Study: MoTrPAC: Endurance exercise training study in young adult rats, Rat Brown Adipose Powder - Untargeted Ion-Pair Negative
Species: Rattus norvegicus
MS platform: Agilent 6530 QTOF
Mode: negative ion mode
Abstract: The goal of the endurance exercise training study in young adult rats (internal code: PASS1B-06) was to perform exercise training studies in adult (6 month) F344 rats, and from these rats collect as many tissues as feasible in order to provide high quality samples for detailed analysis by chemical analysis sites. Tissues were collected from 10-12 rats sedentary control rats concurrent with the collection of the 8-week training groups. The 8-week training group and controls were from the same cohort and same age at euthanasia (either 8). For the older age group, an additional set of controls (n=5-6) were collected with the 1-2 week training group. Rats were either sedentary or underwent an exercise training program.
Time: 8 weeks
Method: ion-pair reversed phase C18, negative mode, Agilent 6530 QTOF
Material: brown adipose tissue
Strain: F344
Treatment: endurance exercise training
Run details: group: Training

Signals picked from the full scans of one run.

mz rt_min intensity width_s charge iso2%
800.026 7.17 2.5e3 9 1 -
178.019 7.17 2.4e3 5 - -
576.031 7.18 9.6e3 9 1 45
698.079 7.18 9.4e3 9 1 -
892.120 7.18 8.5e3 6 1 -
1006.151 7.18 6.5e3 8 - -
722.060 7.18 4.8e3 9 - -
229.012 7.18 4.4e3 15 - -
856.097 7.18 3.7e3 10 - -
328.937 7.18 3.6e3 6 - -
1064.626 7.18 3.5e3 9 - -
686.088 7.18 3.5e3 9 - -
962.599 7.18 3.3e3 8 2 -
774.098 7.18 3.0e3 7 - -
826.107 7.18 2.3e3 9 - -
783.063 7.18 2.2e3 9 - -
778.042 7.18 2.2e3 9 1 58
1012.630 7.20 1.0e4 6 2 -
673.093 7.20 4.5e3 9 2 -
468.130 7.20 4.3e3 7 1 -
559.028 7.20 4.1e3 9 2 -
963.155 7.20 3.7e3 8 - -
982.153 7.20 3.7e3 7 1 -
951.606 7.20 3.3e3 6 2 -
408.013 7.20 3.1e3 8 - -
969.184 7.20 2.9e3 8 1 -
681.076 7.20 2.6e3 8 2 -
356.060 7.22 5.1e3 6 - -
943.623 7.22 2.5e3 5 - -
551.047 7.22 2.3e3 7 - -
718.021 7.22 2.2e3 8 - -
1015.638 7.23 9.3e3 8 2 -
782.061 7.23 8.3e3 11 - -
638.024 7.23 7.0e3 10 1 -
603.049 7.23 5.0e3 9 1 -
820.090 7.23 3.8e3 10 - -
319.044 7.23 3.2e3 12 - -
612.571 7.25 7.4e3 9 2 -
954.615 7.25 6.6e3 9 2 -
1023.621 7.25 4.0e3 7 2 -
700.075 7.25 3.9e3 9 - -
1065.128 7.25 3.6e3 7 - -
620.053 7.25 2.9e3 7 - -
730.087 7.25 2.7e3 9 - -
965.605 7.25 2.5e3 7 2 -
842.074 7.25 2.4e3 9 - -
726.042 7.27 4.7e3 11 1 -
802.028 7.27 4.3e3 9 - -
721.060 7.27 4.1e3 10 - -
655.995 7.27 3.4e3 9 - -
766.086 7.27 3.0e3 10 1 -
804.042 7.27 2.6e3 11 1 -
902.090 7.27 2.4e3 7 - -
829.080 7.27 2.3e3 5 - -
119.948 7.28 5.1e3 6 - -
985.154 7.33 9.2e3 6 1 -
1007.135 7.33 8.2e3 6 1 13
237.952 7.33 3.2e3 15 - -
222.954 7.33 3.1e3 12 - -
421.970 7.33 3.1e3 9 - -
319.955 7.33 2.7e3 13 - -
407.022 7.35 7.0e3 6 - -
383.985 7.35 3.8e3 14 - -
645.098 7.35 3.8e3 4 - -
301.981 7.35 3.4e3 16 - -
344.026 7.35 3.4e3 9 - -
404.048 7.36 6.4e3 8 - -
426.029 7.36 4.8e3 9 - -
502.015 7.36 3.1e3 8 - -
483.963 7.36 2.7e3 12 - -
508.032 7.36 2.5e3 10 - -
420.016 7.36 2.5e3 8 - -
438.989 7.36 2.1e3 6 - -
425.974 7.38 4.9e3 13 - -
482.988 7.38 3.5e3 8 - -
514.974 7.38 2.2e3 12 - -
143.992 7.40 8.7e3 13 - -
480.986 7.40 8.2e3 14 - -
358.951 7.40 4.2e3 11 - -
343.969 7.40 3.6e3 14 - -
259.022 7.40 3.4e3 10 - -
328.059 7.40 3.2e3 17 - -
501.958 7.40 3.0e3 12 - -
534.922 7.40 2.9e3 10 - -
562.982 7.40 2.7e3 9 - -
201.906 7.40 2.5e3 11 - -
498.984 7.41 7.2e3 15 - -
440.965 7.41 5.2e3 9 - -
580.987 7.41 4.8e3 14 1 -
176.989 7.41 4.3e3 14 - -
507.976 7.41 3.7e3 17 - -
334.979 7.41 3.5e3 35 - -
173.014 7.41 2.8e3 22 - -
356.994 7.41 2.7e3 10 - -
134.896 7.41 2.5e3 25 - -
638.973 7.41 2.5e3 32 - -
464.990 7.41 2.5e3 11 - -
412.930 7.41 2.3e3 10 - -
316.980 7.43 6.7e3 35 - -
587.003 7.43 5.8e3 12 1 -
516.956 7.43 4.8e3 15 1 -
434.952 7.43 4.7e3 17 - -
522.967 7.43 4.3e3 15 1 -
474.969 7.43 4.2e3 34 - -
598.959 7.43 4.1e3 14 - -
540.975 7.43 3.7e3 5 - -
429.014 7.43 3.1e3 5 - -
438.983 7.43 2.6e3 23 - -
526.974 7.43 2.2e3 16 - -
305.024 7.45 9.5e3 12 - -
416.982 7.45 5.3e3 16 1 -
628.992 7.45 2.4e3 9 - -
215.922 7.46 3.0e3 10 - -
511.017 7.46 2.8e3 32 - -
520.975 7.46 2.2e3 7 - -
115.998 7.50 4.9e3 6 - -
442.973 7.50 3.5e3 20 - -
548.992 7.50 3.5e3 8 - -
507.002 7.50 3.3e3 9 - -
271.012 7.50 3.1e3 7 - -
524.971 7.50 3.1e3 9 - -
484.968 7.50 2.4e3 7 - -
189.009 7.51 6.5e3 6 - -
342.997 7.51 4.7e3 7 - -
349.013 7.51 3.9e3 7 - -
85.028 7.51 3.1e3 4 - -
518.953 7.51 3.0e3 32 - -
384.991 7.51 3.0e3 6 - -
206.980 7.51 2.6e3 5 - -
444.971 7.51 2.5e3 9 - -
486.963 7.51 2.4e3 11 - -
355.005 7.53 9.7e3 5 - -
103.005 7.53 9.4e3 5 - -
481.000 7.53 8.9e3 4 - -
187.982 7.53 7.2e3 7 - -
425.000 7.53 6.3e3 7 - -
437.005 7.53 4.5e3 5 - -
87.010 7.53 3.9e3 9 - -
439.982 7.53 3.8e3 9 - -
185.008 7.53 3.4e3 6 - -
476.103 7.53 3.1e3 5 - -
384.985 7.53 3.1e3 8 - -
236.948 7.53 2.8e3 9 - -
360.971 7.53 2.6e3 11 - -
160.963 7.53 2.5e3 9 - -
413.088 7.53 2.3e3 5 - -
113.023 7.55 6.2e3 6 - -
466.990 7.55 3.7e3 6 - -
348.969 7.55 2.7e3 9 - -
580.130 7.55 2.7e3 4 - -
320.093 7.55 2.7e3 6 - -
171.987 7.55 2.5e3 11 - -
602.109 7.55 2.4e3 4 - -
450.035 7.55 2.3e3 6 - -
376.992 7.55 2.1e3 5 - -
311.016 7.56 8.0e3 9 - -
313.991 7.56 6.7e3 10 - -
408.987 7.56 4.5e3 19 - -
497.001 7.56 4.5e3 16 - -
432.113 7.56 4.4e3 7 1 -
524.977 7.56 3.6e3 13 - -
435.087 7.56 2.9e3 9 - -
542.971 7.56 2.3e3 19 - -
368.929 7.56 2.2e3 19 - -
490.990 7.58 4.3e3 20 - -
572.988 7.58 4.2e3 11 - -
254.965 7.58 2.5e3 12 - -
394.965 7.58 2.3e3 17 - -
390.144 7.60 4.1e3 21 - -
131.946 7.60 3.6e3 15 - -
332.999 7.60 3.3e3 9 - -
340.119 7.60 2.7e3 4 - -
499.985 7.60 2.7e3 13 - -
476.965 7.60 2.6e3 25 - -
398.982 7.61 9.5e3 34 1 42
480.986 7.63 8.5e3 13 - -
115.922 7.63 4.9e3 33 - -
556.971 7.63 4.4e3 32 - -
99.927 7.63 3.3e3 16 - -
562.984 7.63 3.1e3 15 - -
292.990 7.63 2.2e3 7 - -
374.993 7.65 7.6e3 16 1 -
387.027 7.66 9.7e3 15 - -
343.970 7.66 4.9e3 14 - -
456.996 7.66 3.9e3 33 1 -
464.991 7.66 3.8e3 12 - -
545.015 7.66 3.5e3 15 - -
540.973 7.66 2.9e3 14 - -
558.959 7.66 2.4e3 9 - -
426.023 7.66 2.3e3 25 - -
662.988 7.66 2.2e3 19 - -
219.979 7.68 7.8e3 20 - -
440.969 7.68 5.3e3 15 - -
176.989 7.68 4.1e3 13 - -
680.961 7.68 2.5e3 31 - -
628.992 7.68 2.4e3 13 - -
401.957 7.68 2.2e3 13 - -
425.034 7.68 2.2e3 14 - -
446.966 7.68 2.2e3 31 - -
520.977 7.68 2.2e3 12 - -
143.992 7.70 8.1e3 18 - -
306.049 7.70 5.0e3 7 - -
598.958 7.70 4.0e3 12 - -
465.988 7.70 2.9e3 18 - -
390.001 7.70 2.5e3 18 - -
538.998 7.70 2.5e3 32 - -
343.032 7.70 2.3e3 13 - -
457.149 7.70 2.2e3 14 - -
132.925 7.71 8.8e3 32 - -
296.186 7.71 7.0e3 15 - -
372.171 7.71 5.1e3 16 - -
425.974 7.71 4.8e3 17 - -
223.021 7.71 4.4e3 16 - -
546.990 7.71 3.3e3 13 1 -
325.016 7.71 2.8e3 7 - -
116.973 7.71 2.4e3 12 - -
669.006 7.71 2.2e3 15 - -
501.960 7.71 2.2e3 16 - -
261.029 7.71 2.2e3 21 - -
347.013 7.73 4.8e3 13 - -
100.934 7.73 4.3e3 32 - -
482.984 7.73 4.2e3 25 - -
454.174 7.73 4.1e3 15 - -
378.188 7.73 3.5e3 14 - -
318.977 7.73 3.5e3 37 - -
258.992 7.73 2.9e3 16 - -
604.971 7.73 2.8e3 31 1 -
382.986 7.73 2.7e3 18 - -
622.976 7.73 2.5e3 30 - -
589.983 7.73 2.4e3 13 - -
536.178 7.73 2.3e3 14 - -
469.029 7.75 4.7e3 17 - -
299.160 7.75 3.3e3 14 - -
319.954 7.75 2.5e3 15 - -
483.966 7.75 2.5e3 15 - -
103.041 7.75 2.3e3 22 - -
564.983 7.75 2.3e3 16 - -
472.146 7.75 2.2e3 14 - -
303.033 7.75 2.1e3 11 - -
215.186 7.76 2.7e3 22 - -
443.943 7.76 2.3e3 11 - -
259.022 7.78 4.4e3 9 - -
343.997 7.78 2.5e3 8 - -
363.005 7.78 2.2e3 12 - -
282.959 7.80 4.7e3 19 - -
483.959 7.80 2.5e3 6 - -
955.971 7.81 1.1e4 5 - -
253.969 7.81 5.3e3 7 - -
200.956 7.81 5.0e3 7 - -
965.999 7.81 3.0e3 5 - -
348.964 7.81 2.1e3 8 - -
96.970 7.83 7.0e3 10 - -
168.991 7.83 5.6e3 6 - -
360.972 7.83 3.4e3 5 - -
338.990 7.83 2.8e3 4 - -
279.915 7.83 2.4e3 9 - -
250.994 7.83 2.2e3 8 - -
82.955 7.86 2.2e3 5 - -
515.008 7.88 7.6e3 6 - -
599.987 7.88 3.2e3 7 1 -
427.014 7.90 8.4e3 7 1 -
429.988 7.90 8.2e3 7 - -
423.971 7.90 7.1e3 8 - -
486.967 7.90 6.5e3 8 - -
839.036 7.90 5.8e3 7 1 15
861.025 7.90 4.0e3 6 1 -
511.036 7.90 3.5e3 5 - -
505.976 7.90 3.4e3 8 - -
509.016 7.90 3.4e3 7 - -
481.017 7.90 3.0e3 7 - -
1185.056 7.90 2.9e3 4 - -
685.012 7.90 2.8e3 7 - -
691.028 7.90 2.7e3 6 - -
1163.080 7.90 2.7e3 5 1 -
280.023 7.90 2.5e3 6 - -
449.058 7.90 2.4e3 5 - -
483.991 7.90 2.4e3 5 - -
1031.026 7.90 2.4e3 5 - -
442.987 7.90 2.2e3 6 - -
583.058 7.90 2.1e3 6 - -
754.023 7.91 9.4e3 6 1 7
1015.064 7.91 9.0e3 5 1 -
492.983 7.91 8.6e3 7 1 -
503.000 7.91 6.5e3 6 1 -
386.024 7.91 5.9e3 7 - -
748.006 7.91 4.9e3 6 1 -
438.970 7.91 4.0e3 6 - -
520.974 7.91 3.3e3 5 - -
832.985 7.91 3.3e3 6 - -
1009.048 7.91 3.2e3 6 1 -
524.981 7.91 3.0e3 7 - -
1100.042 7.91 2.9e3 6 - -
441.945 7.91 2.7e3 5 - -
508.951 7.91 2.2e3 7 - -
1094.024 7.91 2.2e3 6 - -
577.961 7.93 2.7e3 7 - -
511.991 7.93 2.5e3 8 - -
161.914 7.96 2.4e3 12 - -
801.990 8.01 3.8e3 4 1 -
1087.021 8.01 3.3e3 4 - -
1102.031 8.03 8.8e3 4 1 20
1065.041 8.03 7.5e3 4 - -
517.001 8.03 4.2e3 4 1 -
795.975 8.03 3.0e3 4 - -
817.989 8.03 2.4e3 4 - -
895.049 8.03 2.4e3 4 - -
1117.041 8.05 1.1e4 4 1 18
1110.069 8.05 8.4e3 4 - -
817.000 8.05 7.9e3 5 - -
832.009 8.05 5.2e3 5 - -
748.030 8.05 5.2e3 4 1 -
810.983 8.05 4.8e3 4 1 -
903.051 8.05 2.3e3 6 - -
217.003 8.10 8.7e3 26 - -
143.991 8.11 3.7e3 25 - -
532.008 8.13 3.7e3 11 - -
381.009 8.13 3.5e3 25 - -
214.181 8.15 4.2e3 21 - -
161.914 8.16 3.9e3 25 - -
301.981 8.16 2.4e3 25 - -
219.978 8.20 5.1e3 25 - -
234.976 8.21 2.9e3 15 - -
383.984 8.21 2.3e3 25 - -
243.900 8.28 2.6e3 25 - -
299.006 8.30 3.9e3 25 - -
222.952 8.30 3.1e3 25 - -
356.103 8.33 2.4e3 5 - -
134.048 8.35 2.7e3 5 - -
643.248 8.35 2.2e3 10 1 -
225.926 8.36 6.0e3 23 - -
116.929 8.36 2.7e3 13 - -
354.133 8.40 3.1e3 6 - -
358.199 8.40 2.8e3 8 - -
141.017 8.41 3.7e3 26 - -
420.042 8.45 3.6e3 5 - -
211.002 8.46 4.7e3 12 - -
321.050 8.48 2.6e3 6 - -
682.128 8.50 9.2e3 5 - -
680.113 8.50 6.0e3 5 1 -
600.990 8.50 3.8e3 4 - -
1049.155 8.50 2.4e3 5 - -
709.118 8.51 5.9e3 11 1 -
526.028 8.51 5.0e3 11 - -
801.081 8.51 4.5e3 11 1 -
1027.176 8.51 4.3e3 6 1 -
507.020 8.51 3.8e3 12 1 -
1029.189 8.51 3.5e3 5 - -
529.004 8.51 3.3e3 14 - -
463.994 8.51 3.2e3 8 - -
668.112 8.51 2.3e3 6 - -
361.075 8.53 1.2e4 7 - -
791.087 8.53 8.2e3 9 1 -
513.036 8.53 7.3e3 12 1 -
78.960 8.53 7.2e3 8 - -
368.038 8.53 6.7e3 10 1 -
1096.102 8.53 5.1e3 8 1 50
707.136 8.53 4.7e3 7 - -
737.082 8.53 4.7e3 9 1 -
1059.157 8.53 4.0e3 6 2 -
1081.139 8.53 3.5e3 7 2 -
1100.118 8.53 3.4e3 10 1 35
360.072 8.53 3.1e3 7 - -
885.626 8.53 3.0e3 6 2 -
670.092 8.53 2.8e3 7 - -
888.634 8.53 2.7e3 7 2 -
1164.105 8.53 2.3e3 9 - -
1084.646 8.53 2.3e3 6 - -
1055.200 8.55 1.2e4 6 - -
1062.667 8.55 9.0e3 7 1 -
793.045 8.55 7.5e3 7 - -
1056.191 8.55 5.2e3 8 1 -
461.997 8.55 4.9e3 10 - -
1073.155 8.55 4.4e3 7 2 -
1140.105 8.55 3.9e3 7 1 32
96.970 8.55 3.8e3 6 - -
899.624 8.55 3.6e3 5 2 -
59.959 8.55 3.2e3 4 - -
896.616 8.55 3.2e3 7 2 -
1077.183 8.55 2.9e3 7 - -
499.990 8.55 2.7e3 8 - -
63.455 8.55 2.4e3 5 - -
459.196 8.55 2.3e3 4 - -
60.038 8.55 2.2e3 4 - -
778.092 8.55 2.1e3 12 - -
587.149 8.56 1.1e4 5 1 -
437.215 8.56 1.1e4 5 1 -
303.081 8.56 1.1e4 7 1 -
504.046 8.56 9.1e3 10 - -
300.107 8.56 5.6e3 6 - -
443.986 8.56 4.7e3 8 - -
813.072 8.56 4.3e3 11 - -
1070.149 8.56 4.0e3 7 2 -
1162.089 8.56 3.3e3 8 - -
464.976 8.56 3.2e3 9 - -
666.109 8.56 2.5e3 5 - -
274.023 8.56 2.1e3 7 - -
794.060 8.58 9.4e3 10 1 -
510.061 8.58 7.7e3 10 1 -
1163.104 8.58 5.4e3 10 - -
815.026 8.58 4.2e3 10 - -
